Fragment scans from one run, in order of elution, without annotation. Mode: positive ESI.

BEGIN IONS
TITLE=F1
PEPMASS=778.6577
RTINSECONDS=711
778.664 100
776.638 28
775.640 27
290.964 5
175.040 4
222.974 4
573.399 4
149.041 3
223.071 3
234.074 3
374.067 3
320.857 3
133.980 3
303.133 3
226.953 3
END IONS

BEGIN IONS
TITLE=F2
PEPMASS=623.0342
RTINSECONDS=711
623.030 100
540.001 71
477.992 40
333.950 22
331.954 20
393.972 19
457.985 19
541.016 17
413.975 16
351.973 15
558.026 14
247.148 13
496.040 11
176.067 11
299.124 11
283.276 11
186.989 10
245.929 10
END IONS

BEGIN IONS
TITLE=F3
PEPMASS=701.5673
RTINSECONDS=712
701.569 100
283.264 5
311.294 4
310.280 3
312.303 2
133.983 2
353.177 2
334.010 2
203.021 2
631.513 2
179.184 2
184.979 2
307.255 2
158.966 2
360.014 2
213.007 2
197.085 2
356.118 2
END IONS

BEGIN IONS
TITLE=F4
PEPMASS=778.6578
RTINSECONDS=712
778.664 100
776.646 49
775.648 48
162.052 6
115.968 6
130.157 5
176.072 5
277.221 5
257.157 5
310.278 5
474.023 4
265.054 4
327.210 4
175.036 4
323.254 4
341.092 4
638.208 4
329.300 4
END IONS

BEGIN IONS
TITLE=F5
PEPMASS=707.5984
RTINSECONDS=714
705.600 100
704.589 41
703.590 20
495.265 19
176.072 14
297.278 13
148.962 11
551.316 11
364.919 11
496.281 10
181.056 10
203.024 10
607.394 10
357.199 8
177.049 8
333.135 8
380.038 8
274.159 8
END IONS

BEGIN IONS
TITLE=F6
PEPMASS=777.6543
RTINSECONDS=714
777.655 100
775.643 56
223.070 4
285.018 4
309.275 3
775.436 3
311.290 3
206.906 3
493.275 3
319.120 2
323.242 2
435.011 2
320.027 2
527.392 2
239.094 2
331.261 2
193.088 2
176.063 2
END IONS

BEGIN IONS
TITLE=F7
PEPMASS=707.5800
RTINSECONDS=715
707.579 100
705.597 21
704.584 10
495.256 5
663.449 5
181.080 5
551.332 5
284.263 5
265.075 4
380.170 4
217.097 4
177.032 3
204.061 3
453.235 3
506.061 3
223.138 3
282.289 3
290.960 3
END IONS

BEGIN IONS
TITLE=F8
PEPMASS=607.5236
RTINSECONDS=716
607.524 100
605.511 17
327.226 4
282.283 4
605.399 3
109.097 3
326.300 3
116.973 2
309.291 2
541.417 2
327.139 2
473.178 2
377.181 2
183.121 2
329.240 2
491.276 2
147.116 2
300.312 2
END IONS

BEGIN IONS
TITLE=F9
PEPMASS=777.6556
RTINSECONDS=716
777.656 100
775.642 62
186.086 5
176.070 4
468.174 4
311.160 4
531.436 4
587.549 4
356.852 4
133.973 4
389.259 4
223.075 3
191.026 3
225.219 3
310.272 3
311.298 3
640.949 3
645.930 3
END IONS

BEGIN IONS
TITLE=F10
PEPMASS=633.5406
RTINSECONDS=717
633.542 100
631.543 12
123.939 5
367.965 5
145.103 4
226.949 4
115.968 4
281.130 4
305.117 4
238.144 4
317.103 4
631.427 3
474.320 3
164.017 3
298.272 3
END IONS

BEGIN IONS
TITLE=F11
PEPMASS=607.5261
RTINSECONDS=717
607.527 100
605.510 31
162.048 6
111.119 4
264.007 4
431.771 4
345.129 4
523.015 4
310.276 4
253.906 3
414.187 3
605.434 3
343.108 3
310.309 3
201.021 3
223.091 3
266.973 3
282.276 3
END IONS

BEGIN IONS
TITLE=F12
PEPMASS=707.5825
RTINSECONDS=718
707.577 100
705.604 19
704.584 16
284.985 6
551.331 6
705.421 6
337.195 6
163.103 5
231.057 5
291.110 5
214.968 4
513.337 4
663.459 4
275.101 4
704.857 4
504.222 4
133.974 4
283.269 4
END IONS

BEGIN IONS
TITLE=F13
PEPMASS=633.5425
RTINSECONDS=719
633.539 100
631.435 8
631.531 8
585.521 6
171.067 5
291.137 5
378.218 4
340.010 4
281.136 4
336.113 4
242.904 4
318.993 4
309.274 4
287.090 4
289.100 4
304.977 4
502.368 4
596.528 3
END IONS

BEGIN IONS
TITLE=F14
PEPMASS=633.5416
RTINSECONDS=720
633.542 100
631.529 28
631.473 16
156.988 9
391.206 8
107.962 7
133.978 7
355.171 6
235.048 6
430.989 6
201.105 5
184.978 5
484.753 5
309.277 5
END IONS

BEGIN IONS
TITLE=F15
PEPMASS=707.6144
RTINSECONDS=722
707.609 100
705.599 87
495.258 6
284.266 4
215.125 4
551.313 4
664.471 3
213.116 3
189.039 3
466.239 3
312.301 3
198.979 3
319.036 3
139.110 3
705.345 3
386.987 2
403.107 2
705.474 2
END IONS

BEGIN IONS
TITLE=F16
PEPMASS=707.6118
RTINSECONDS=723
707.612 100
705.599 72
551.332 4
319.197 2
142.936 2
608.383 2
162.049 2
226.259 2
495.243 2
265.986 2
546.355 2
607.402 2
499.260 2
183.133 2
573.315 1
461.277 1
542.188 1
END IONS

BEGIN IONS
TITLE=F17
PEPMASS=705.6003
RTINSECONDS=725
705.599 100
311.294 7
283.262 7
312.297 4
284.266 2
703.587 1
297.274 1
495.266 1
298.286 1
702.554 1
END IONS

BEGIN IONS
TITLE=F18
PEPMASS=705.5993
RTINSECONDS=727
705.599 100
311.293 6
283.262 3
312.300 2
313.297 1
284.264 1
297.282 1
269.247 1
END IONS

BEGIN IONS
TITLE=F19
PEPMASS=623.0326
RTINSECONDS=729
623.031 100
540.004 99
477.991 58
558.018 32
455.985 26
475.989 22
541.006 19
289.947 18
331.956 18
351.960 16
413.970 15
393.974 14
373.965 12
415.972 11
395.973 11
248.979 10
292.927 10
290.926 10
END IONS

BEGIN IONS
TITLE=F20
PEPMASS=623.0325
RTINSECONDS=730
623.032 100
540.006 82
558.017 39
477.989 35
393.975 29
475.993 26
455.986 15
331.951 13
413.978 13
541.006 13
351.964 12
289.947 11
457.976 10
415.975 10
353.953 9
287.946 8
329.968 6
269.938 6
END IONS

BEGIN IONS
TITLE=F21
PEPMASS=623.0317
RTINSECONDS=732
623.031 100
540.007 98
477.992 41
558.017 40
475.992 27
393.969 22
415.972 19
541.010 18
455.987 14
331.953 13
413.980 11
457.978 11
269.935 10
351.957 10
352.947 8
333.953 7
329.957 6
247.944 6
END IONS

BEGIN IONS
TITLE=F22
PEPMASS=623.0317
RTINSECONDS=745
623.031 100
540.005 98
477.988 46
558.017 33
475.992 25
393.972 23
455.989 18
415.973 17
331.955 16
413.977 15
541.009 11
289.945 9
351.959 7
353.952 5
333.950 5
457.982 5
287.945 5
478.987 5
END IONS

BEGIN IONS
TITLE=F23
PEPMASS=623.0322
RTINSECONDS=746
540.005 100
623.032 96
477.990 41
558.015 34
393.971 25
475.995 24
455.988 20
413.975 18
415.972 14
331.953 13
541.007 13
351.961 8
329.958 6
457.981 6
395.966 6
478.981 6
373.964 6
289.943 5
END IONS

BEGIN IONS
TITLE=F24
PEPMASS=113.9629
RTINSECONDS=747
108.066 100
103.944 67
100.957 33
102.950 30
107.062 26
108.948 20
END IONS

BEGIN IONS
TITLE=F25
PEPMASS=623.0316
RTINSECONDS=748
623.032 100
540.006 94
477.990 37
558.016 31
475.994 22
455.986 21
393.969 20
415.971 15
331.954 15
413.976 13
541.008 10
289.944 8
457.984 7
351.958 6
290.924 5
559.016 5
395.966 5
478.987 5
END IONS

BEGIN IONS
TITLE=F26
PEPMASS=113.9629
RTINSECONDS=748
108.068 100
100.953 90
107.059 82
END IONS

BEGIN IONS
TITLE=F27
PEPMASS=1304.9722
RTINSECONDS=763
701.962 100
703.966 66
683.944 51
582.021 27
681.961 22
622.036 21
711.962 20
702.960 20
713.959 16
685.952 14
602.027 12
639.922 10
704.948 9
448.859 9
706.985 9
561.000 8
868.272 8
637.957 8
END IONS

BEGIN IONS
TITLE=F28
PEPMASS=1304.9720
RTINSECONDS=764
701.961 100
703.955 54
582.015 22
683.951 20
602.023 18
622.023 13
685.947 13
704.957 12
684.953 10
711.974 10
681.956 9
637.939 8
713.946 8
775.015 7
1170.138 7
1027.380 7
564.705 6
214.913 6
END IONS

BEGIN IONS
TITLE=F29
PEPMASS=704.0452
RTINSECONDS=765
644.013 100
602.033 17
152.981 13
214.919 12
250.940 12
622.031 12
645.007 11
220.922 10
612.828 10
450.240 10
586.505 10
595.759 9
599.403 9
519.684 8
197.992 8
527.766 8
561.218 8
564.842 8
END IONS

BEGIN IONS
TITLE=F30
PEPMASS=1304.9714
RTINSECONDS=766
701.967 100
683.946 46
703.956 41
622.039 27
685.953 19
711.949 16
702.982 16
602.023 15
681.957 13
582.013 12
637.957 11
705.977 10
1021.713 9
663.942 9
593.729 8
712.956 8
513.904 8
639.944 8
END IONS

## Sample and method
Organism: Actinomycetes
Title: T ISH SEVEN STRAIN MODELLING
Repository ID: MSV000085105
